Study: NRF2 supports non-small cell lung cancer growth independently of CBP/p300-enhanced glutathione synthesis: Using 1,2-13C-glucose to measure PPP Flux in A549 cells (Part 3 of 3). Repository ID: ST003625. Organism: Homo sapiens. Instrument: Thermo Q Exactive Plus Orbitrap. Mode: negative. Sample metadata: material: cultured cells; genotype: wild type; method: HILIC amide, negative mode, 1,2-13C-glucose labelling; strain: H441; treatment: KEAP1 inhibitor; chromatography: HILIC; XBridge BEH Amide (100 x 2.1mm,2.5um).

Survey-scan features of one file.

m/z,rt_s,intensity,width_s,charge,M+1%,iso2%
73.019,219,5.6e5,8,-,-,-
312.158,219,5.3e5,2,-,-,-
225.061,219,4.2e5,5,-,-,-
103.030,219,3.0e5,4,-,-,-
227.068,219,3.0e5,4,-,-,-
114.935,220,2.6e6,2,-,-,-
219.018,220,1.3e6,1,-,-,-
217.012,220,8.9e5,1,-,-,-
91.938,220,4.6e5,8,-,-,-
130.930,220,2.1e6,1,-,-,-
116.933,220,1.1e6,4,-,-,-
132.928,220,1.1e6,1,1,7,-
264.934,220,5.6e5,2,-,-,-
222.980,220,3.7e5,2,-,-,-
214.048,220,2.8e6,2,1,8,8
348.896,220,3.0e5,2,-,-,-
172.985,220,2.8e6,3,1,7,-
174.992,220,1.5e6,4,-,-,-
294.924,220,1.0e6,3,1,8,15
156.990,221,6.5e5,3,-,-,-
324.914,221,6.1e5,2,-,-,-
210.962,221,3.6e5,3,-,-,-
196.946,221,1.3e6,4,1,4,10
546.808,221,5.4e5,3,-,-,-
310.898,221,4.9e6,2,1,6,22
394.859,221,4.1e6,2,1,8,26
464.805,221,4.0e6,2,1,6,32
478.821,221,2.2e6,2,1,8,40
226.936,221,1.1e6,2,-,-,-
378.885,221,1.0e6,3,-,-,-
408.875,221,7.5e5,2,-,-,-
646.744,221,7.3e5,2,1,18,52
462.847,221,7.0e5,3,1,10,29
492.837,221,6.6e5,2,-,-,-
532.792,221,6.5e5,3,-,-,-
576.798,221,5.0e5,2,-,-,-
616.754,221,3.9e5,3,-,-,-
386.026,221,3.1e5,2,-,-,-
660.759,221,2.8e5,2,-,-,-
280.908,221,2.5e6,4,1,6,15
548.767,221,2.4e6,2,1,7,45
364.870,221,1.9e6,3,1,8,22
562.782,221,1.6e6,2,1,10,45
302.065,221,1.4e6,2,1,12,7
632.728,221,1.0e6,2,1,8,54
448.831,221,9.8e5,3,1,12,31
716.690,221,4.2e5,2,-,-,-
630.770,221,3.6e5,2,-,-,-
118.930,222,9.4e5,3,-,-,-
371.047,222,5.4e5,2,1,25,-
120.927,222,3.2e5,3,-,-,-
534.790,222,3.0e5,3,-,-,-
286.853,222,2.9e5,2,-,-,-
384.840,222,2.7e5,2,-,-,-
289.102,222,7.5e5,2,1,17,-
132.056,222,4.9e5,1,-,-,-
146.925,222,4.2e5,4,-,-,-
130.930,223,2.5e6,1,1,2,45
174.955,223,2.8e5,3,-,-,-
90.026,223,2.8e6,4,1,14,-
214.012,223,6.1e5,3,-,-,-
132.057,224,1.7e6,2,1,11,20
88.039,224,1.7e6,3,1,6,17
135.067,224,1.0e6,2,-,-,-
103.039,224,4.8e5,17,-,-,-
198.038,224,3.1e5,2,-,-,-
307.112,224,1.5e6,2,1,17,-
186.113,224,4.3e5,5,-,-,-
389.058,224,2.9e5,2,-,-,-
189.040,224,4.0e5,2,-,-,-
263.097,224,3.9e5,3,1,15,-
210.035,224,3.0e5,2,-,-,-
208.028,225,4.2e5,2,1,16,-
201.124,225,4.1e5,2,1,15,-
231.135,225,3.4e5,2,-,-,-
217.119,225,1.9e6,2,1,10,-
114.935,225,1.5e6,2,-,-,-
115.039,225,7.3e5,3,-,-,-
225.061,225,4.1e5,6,-,-,-
187.108,225,3.1e5,2,-,-,-
227.068,225,3.0e5,6,-,-,-
74.023,225,2.6e5,2,-,-,-
113.023,225,1.1e6,5,-,-,-
309.113,225,4.8e5,3,1,33,-
148.051,225,2.8e5,2,-,-,-
160.061,226,3.4e6,3,1,10,11
222.098,226,7.4e5,3,1,12,17
212.023,226,1.4e6,3,1,9,6
152.995,226,1.4e6,2,1,7,-
214.029,226,8.0e5,2,-,-,-
75.007,227,1.4e6,3,-,-,-
116.927,227,1.3e6,2,-,-,-
88.003,227,8.3e5,3,-,-,-
213.008,227,5.1e5,3,-,-,-
73.019,227,4.6e5,5,-,-,-
215.014,227,3.9e5,3,-,-,-
214.011,227,3.5e5,2,-,-,-
131.070,227,3.0e5,21,-,-,-
116.034,227,2.4e6,3,1,6,15
101.023,227,1.3e6,4,1,12,28
74.023,227,1.2e6,3,-,-,-
115.030,227,8.0e5,5,-,-,-
212.004,227,7.0e5,3,-,-,-
121.041,227,5.7e5,3,-,-,-
163.051,227,5.1e5,5,-,-,-
211.001,227,3.6e5,3,-,-,-
266.088,227,3.0e5,3,-,-,-
179.055,227,3.3e6,6,1,10,-
168.989,227,2.5e6,8,-,-,-
181.062,227,2.4e6,5,-,-,-
71.013,227,1.5e6,5,-,-,-
230.007,227,1.5e6,3,1,10,21
61.017,227,1.3e6,2,-,-,-
116.933,227,1.2e6,9,-,-,-
98.024,227,1.2e6,3,-,-,-
214.033,227,1.1e6,2,1,8,19
271.095,227,9.4e5,5,1,13,-
244.023,227,8.3e5,3,1,10,17
331.055,227,7.9e5,2,-,-,-
228.049,227,7.3e5,3,-,-,-
161.045,227,7.3e5,6,-,-,-
129.055,227,7.1e5,15,-,-,-
328.116,227,6.3e5,2,1,13,15
326.109,227,6.3e5,2,1,20,-
269.088,227,6.2e5,5,1,16,-
143.034,227,5.3e5,6,-,-,-
104.034,227,4.5e5,2,-,-,-
145.041,227,3.4e5,5,-,-,-
273.101,227,3.3e5,5,-,-,-
274.034,227,3.0e5,3,-,-,-
209.066,227,3.0e5,3,-,-,-
220.082,227,2.9e5,3,-,-,-
315.081,227,2.8e5,2,-,-,-
85.028,227,2.7e5,5,-,-,-
114.935,227,2.7e6,3,-,-,-
330.114,227,8.1e5,2,1,12,8
131.034,227,3.6e5,5,-,-,-
333.053,227,3.3e5,2,1,23,35
328.107,228,9.8e5,3,1,18,-
115.039,228,8.6e5,8,-,-,-
134.046,228,3.5e6,6,1,8,-
320.092,228,1.5e6,3,1,15,7
216.031,228,7.0e5,4,-,-,-
140.985,228,4.0e5,9,-,-,-
121.028,228,3.9e5,10,-,-,-
253.056,228,3.2e5,3,-,-,-
232.005,229,1.3e6,5,1,11,8
61.987,229,3.5e5,6,-,-,-
212.979,229,9.1e5,8,-,-,-
172.957,229,3.1e5,7,-,-,-
255.196,229,2.7e5,8,-,-,-
61.017,229,2.0e6,1,-,-,-
65.013,229,1.3e6,6,-,-,-
386.045,229,2.7e5,2,-,-,-
282.999,229,3.7e6,2,1,7,7
267.025,229,1.2e6,2,-,-,-
297.015,230,3.0e6,3,1,9,8
281.041,230,1.1e6,2,1,8,-
143.070,230,5.3e5,10,-,-,-
437.039,230,4.3e5,2,-,-,-
380.976,230,4.1e5,3,-,-,-
394.992,230,3.0e5,3,-,-,-
230.047,230,3.9e5,6,-,-,-
246.021,231,9.9e5,6,1,7,-
366.036,231,4.0e5,1,-,-,-
114.935,231,2.2e6,6,-,-,-
256.023,231,4.1e5,2,-,-,-
156.983,231,3.9e5,3,-,-,-
187.001,231,3.9e5,5,-,-,-
315.042,231,3.6e5,2,-,-,-
279.060,231,3.2e5,1,-,-,-
227.165,231,3.1e5,9,-,-,-
211.996,231,4.6e6,2,1,7,9
210.038,231,2.0e6,2,1,12,7
295.034,231,1.9e6,2,1,16,11
196.022,231,1.4e6,2,1,12,-
142.918,231,4.2e5,2,-,-,-
407.951,231,3.5e5,2,-,-,-
157.055,232,4.0e5,1,-,-,-
143.031,232,2.9e5,2,-,-,-
309.974,232,2.7e5,2,-,-,-
156.926,232,6.1e5,3,-,-,-
421.967,232,3.5e5,2,-,-,-
142.920,232,3.4e5,3,-,-,-
323.989,232,3.0e5,2,-,-,-
338.929,232,4.3e6,3,1,8,21
130.086,232,4.3e6,8,-,-,-
129.038,232,3.5e6,2,-,-,-
324.914,232,2.0e6,3,1,10,23
450.922,232,1.6e6,2,-,-,-
130.957,232,1.4e6,5,-,-,-
322.955,232,1.2e6,3,-,-,-
422.891,232,1.2e6,2,1,9,26
336.971,232,1.1e6,2,1,9,19
238.994,232,8.8e5,3,-,-,-
420.933,232,8.1e5,2,-,-,-
224.978,232,7.6e5,4,-,-,-
226.936,232,6.9e5,4,-,-,-
156.983,232,5.3e5,2,-,-,-
308.940,232,5.3e5,4,-,-,-
452.920,232,5.0e5,2,-,-,-
406.917,232,5.0e5,3,-,-,-
142.980,232,4.8e5,4,-,-,-
408.875,232,4.3e5,3,-,-,-
144.978,232,4.1e5,5,-,-,-
142.970,232,3.8e5,1,-,-,-
199.170,232,3.4e5,7,-,-,-
156.999,232,2.7e5,3,-,-,-
352.945,232,4.0e6,2,1,11,20
254.968,232,2.3e6,3,1,7,15
436.906,232,2.0e6,2,1,10,30
240.952,232,1.8e6,3,1,7,16
434.948,232,6.4e5,2,-,-,-
534.883,232,6.3e5,2,-,-,-
156.984,232,5.9e5,2,-,-,-
143.029,232,4.1e5,2,-,-,-
520.868,232,4.1e5,2,-,-,-
548.899,232,4.0e5,1,-,-,-
159.991,232,3.6e5,3,-,-,-
166.028,232,3.4e5,2,-,-,-
142.969,232,3.4e5,5,-,-,-
518.910,232,2.9e5,2,-,-,-
157.053,233,6.5e5,2,-,-,-
91.030,233,5.0e6,1,-,-,-
291.006,233,1.4e6,2,-,-,-
265.075,233,5.4e5,2,-,-,-
303.987,233,3.7e5,1,-,-,-
165.067,233,2.9e5,1,-,-,-
401.964,233,2.9e5,1,-,-,-
387.949,233,2.7e5,1,-,-,-
119.016,233,8.9e5,7,-,-,-
229.084,233,6.2e5,2,-,-,-
227.077,233,5.8e5,1,-,-,-
163.060,233,3.0e5,1,-,-,-
153.066,234,9.8e5,2,-,-,-
330.123,234,5.8e5,2,-,-,-
332.129,234,4.2e5,1,-,-,-
273.110,234,3.9e5,2,-,-,-
310.114,234,2.9e5,2,-,-,-
306.087,234,3.9e6,1,1,12,-
308.093,234,3.7e6,1,-,-,-
106.979,234,1.0e6,1,-,-,-
273.000,234,8.5e5,1,-,-,-
155.073,234,7.9e5,2,-,-,-
146.081,234,7.3e5,2,-,-,-
320.092,234,6.0e5,1,-,-,-
334.081,234,4.2e5,1,-,-,-
499.052,234,1.5e6,1,-,-,-
433.974,234,8.7e5,1,-,-,-
304.071,234,4.9e5,2,-,-,-
94.979,234,4.4e5,5,-,-,-
80.964,234,3.9e5,2,-,-,-
125.003,234,4.0e6,2,-,-,-
537.007,234,3.9e6,1,1,10,20
574.963,234,3.4e6,2,-,-,-
612.919,234,2.9e6,2,1,13,36
533.910,234,1.7e6,2,-,-,-
311.115,234,1.3e6,1,-,-,-
106.980,234,1.3e6,1,-,-,-
81.952,234,9.8e5,2,-,-,-
576.960,234,9.4e5,1,-,-,-
411.993,234,6.4e5,1,-,-,-
368.981,234,6.1e5,2,-,-,-
710.896,234,5.4e5,2,-,-,-
71.745,234,4.5e5,2,-,-,-
126.047,234,3.8e5,2,-,-,-
123.007,234,3.7e5,2,-,-,-
241.181,234,3.6e5,4,-,-,-
125.956,234,3.4e5,2,-,-,-
647.900,234,3.1e5,2,-,-,-
487.142,234,2.9e5,1,-,-,-
128.007,234,2.8e5,2,-,-,-
298.142,235,2.5e6,1,-,-,-
549.923,235,8.7e5,2,-,-,-
300.157,235,8.2e5,1,-,-,-
290.971,235,8.2e5,2,-,-,-
251.995,235,7.1e5,3,-,-,-
330.114,235,6.1e5,1,-,-,-
298.150,235,6.1e5,3,-,-,-
372.937,235,3.1e5,2,-,-,-
279.042,235,3.8e6,1,-,-,-
468.916,235,3.1e6,2,-,-,-
384.955,235,3.0e6,2,-,-,-
206.010,235,3.0e6,3,-,-,-
547.926,235,2.9e6,2,-,-,-
71.013,235,1.7e6,2,-,-,-
191.994,235,1.6e6,3,-,-,-
370.939,235,1.4e6,2,-,-,-
145.041,235,1.1e6,3,-,-,-
103.030,235,1.1e6,2,-,-,-
130.930,235,9.4e5,3,-,-,-
227.068,235,9.3e5,2,-,-,-
645.903,235,7.8e5,2,-,-,-
454.901,235,7.1e5,2,-,-,-
121.041,235,7.1e5,2,-,-,-
343.037,235,6.8e5,2,-,-,-
386.952,235,5.6e5,3,-,-,-
631.887,235,4.6e5,2,-,-,-
535.907,235,4.0e5,2,-,-,-
213.149,235,4.0e5,14,-,-,-
87.007,235,3.5e5,4,-,-,-
227.077,235,3.5e5,1,-,-,-
132.928,235,3.4e5,2,-,-,-
197.939,235,3.0e5,4,-,-,-
482.932,235,3.8e6,2,1,12,23
115.030,235,3.4e6,2,1,5,-
119.034,235,1.9e6,4,-,-,-
566.893,235,1.5e6,2,-,-,-
73.019,235,1.3e6,2,-,-,-
179.055,235,1.2e6,2,-,-,-
580.909,235,1.1e6,2,-,-,-
470.914,235,8.5e5,2,-,-,-
95.980,235,6.8e5,2,-,-,-
568.892,235,5.3e5,2,-,-,-
161.045,235,4.6e5,3,-,-,-
113.023,235,4.3e5,2,-,-,-
401.964,235,4.0e5,1,-,-,-
552.878,235,3.7e5,2,-,-,-
291.930,235,3.5e5,4,-,-,-
387.949,235,3.5e5,1,-,-,-
144.972,235,4.9e6,1,-,-,-
319.961,235,2.6e6,2,-,-,-
389.907,235,1.6e6,1,-,-,-
156.982,235,8.8e5,2,-,-,-
117.048,235,8.2e5,1,-,-,-
91.036,235,7.6e5,2,-,-,-
232.105,235,6.5e5,3,-,-,-
241.084,235,6.3e5,3,-,-,-
93.048,235,6.1e5,4,-,-,-
678.886,235,4.7e5,2,-,-,-
582.907,235,4.4e5,3,-,-,-
85.028,235,2.9e5,2,-,-,-
180.066,236,4.6e6,3,-,-,-
403.923,236,4.2e6,2,1,7,23
515.915,236,3.6e6,2,1,13,23
186.099,236,3.6e6,3,-,-,-
501.900,236,2.3e6,2,1,10,31
200.032,236,1.4e6,4,-,-,-
305.946,236,1.3e6,3,-,-,-
613.893,236,1.1e6,1,-,-,-
599.877,236,1.1e6,2,-,-,-
487.884,236,8.0e5,2,-,-,-
711.870,236,5.5e5,2,-,-,-
601.875,236,5.2e5,2,-,-,-
321.959,236,4.9e5,2,-,-,-
615.891,236,4.7e5,2,-,-,-
74.031,236,3.4e5,2,-,-,-
489.882,236,2.6e5,2,-,-,-
214.048,236,3.1e6,5,1,8,10
156.982,236,1.3e6,4,-,-,-
157.055,236,1.3e6,3,-,-,-
697.854,236,4.9e5,1,-,-,-
410.003,236,4.5e5,3,-,-,-
585.861,236,4.5e5,2,-,-,-
72.019,236,3.9e5,3,-,-,-
499.941,236,3.2e5,1,-,-,-
143.977,236,3.0e6,2,-,-,-
264.028,236,8.0e5,3,-,-,-
156.978,236,3.3e5,3,-,-,-
278.044,237,1.3e6,4,-,-,-
116.061,237,3.4e5,2,-,-,-
156.926,237,1.9e6,4,-,-,-
226.936,237,1.5e6,8,-,-,-
218.022,237,5.7e5,4,-,-,-
228.934,237,2.6e5,4,-,-,-
144.978,237,1.0e6,9,-,-,-
242.950,237,1.0e6,9,-,-,-
310.898,237,9.3e5,5,-,-,-
241.955,237,5.4e5,7,1,26,-
746.852,237,5.1e5,7,-,-,-
633.864,237,4.4e5,7,-,-,-
376.021,237,3.5e5,3,-,-,-
422.891,237,5.0e6,8,1,10,31
646.876,237,3.6e6,7,-,-,-
550.897,237,3.1e6,8,1,15,-
451.925,237,2.7e6,8,-,-,-
520.868,237,2.2e6,8,1,14,38
156.997,237,2.0e6,9,-,-,-
618.845,237,1.7e6,4,-,-,-
130.957,237,1.6e6,6,-,-,-
648.875,237,1.4e6,7,-,-,-
634.859,237,1.2e6,7,-,-,-
730.838,237,1.0e6,6,1,19,61
620.843,237,5.6e5,7,-,-,-
604.829,237,3.7e5,6,-,-,-
316.000,237,3.0e5,4,-,-,-
636.857,237,2.9e5,4,-,-,-
61.017,238,3.2e6,2,-,-,-
139.974,238,1.1e6,8,-,-,-
408.875,238,1.1e6,7,-,-,-
454.918,238,7.5e5,7,-,-,-
716.822,238,4.3e5,4,-,-,-
538.880,238,4.1e5,6,-,-,-
440.902,238,5.1e5,7,-,-,-
125.959,238,2.8e5,8,-,-,-
505.964,238,1.3e6,4,-,-,-
60.019,238,3.8e5,3,-,-,-
342.925,238,3.8e5,3,-,-,-
160.992,238,3.2e5,3,-,-,-
477.933,238,2.9e5,3,-,-,-
